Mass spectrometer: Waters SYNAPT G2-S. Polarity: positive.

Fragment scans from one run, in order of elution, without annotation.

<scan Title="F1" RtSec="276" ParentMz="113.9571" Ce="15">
<x>65.647 76.951</x>
<height>100 31</height>
</scan>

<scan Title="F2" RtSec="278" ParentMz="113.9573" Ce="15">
<x>53.876 55.210 69.254 76.262 79.795 80.348 103.331 104.639 107.553 108.275 110.247 111.244</x>
<height>21 17 22 13 25 19 41 49 27 34 100 55</height>
</scan>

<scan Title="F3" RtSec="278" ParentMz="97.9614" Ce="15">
<x>60.271</x>
<height>100</height>
</scan>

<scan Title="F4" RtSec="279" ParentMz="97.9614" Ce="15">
<x>55.086</x>
<height>100</height>
</scan>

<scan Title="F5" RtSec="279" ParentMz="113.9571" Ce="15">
<x>51.992 63.895 71.938 77.048 86.936 97.025 104.923</x>
<height>29 51 24 28 79 36 100</height>
</scan>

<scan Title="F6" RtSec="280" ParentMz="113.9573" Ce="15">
<x>58.005 72.022 95.958 100.860</x>
<height>73 97 100 91</height>
</scan>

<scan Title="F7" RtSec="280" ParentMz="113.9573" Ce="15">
<x>62.355 96.364 98.532</x>
<height>84 29 100</height>
</scan>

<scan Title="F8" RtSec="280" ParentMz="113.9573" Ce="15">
<x>61.279 67.687 73.158 75.514 79.493 87.103 88.880</x>
<height>24 44 62 54 42 31 100</height>
</scan>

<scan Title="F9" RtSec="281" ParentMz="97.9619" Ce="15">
<x>50.496 55.559 65.220 80.969 82.762 86.273 90.098 90.855</x>
<height>31 42 79 18 24 100 73 29</height>
</scan>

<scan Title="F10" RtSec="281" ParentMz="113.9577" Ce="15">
<x>101.826</x>
<height>100</height>
</scan>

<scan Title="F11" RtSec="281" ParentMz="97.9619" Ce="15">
<x>58.775</x>
<height>100</height>
</scan>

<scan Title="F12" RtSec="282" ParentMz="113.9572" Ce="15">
<x>52.504 53.545 65.747 77.479 86.112 87.443 90.600 94.393 107.418</x>
<height>20 40 17 100 21 36 18 21 15</height>
</scan>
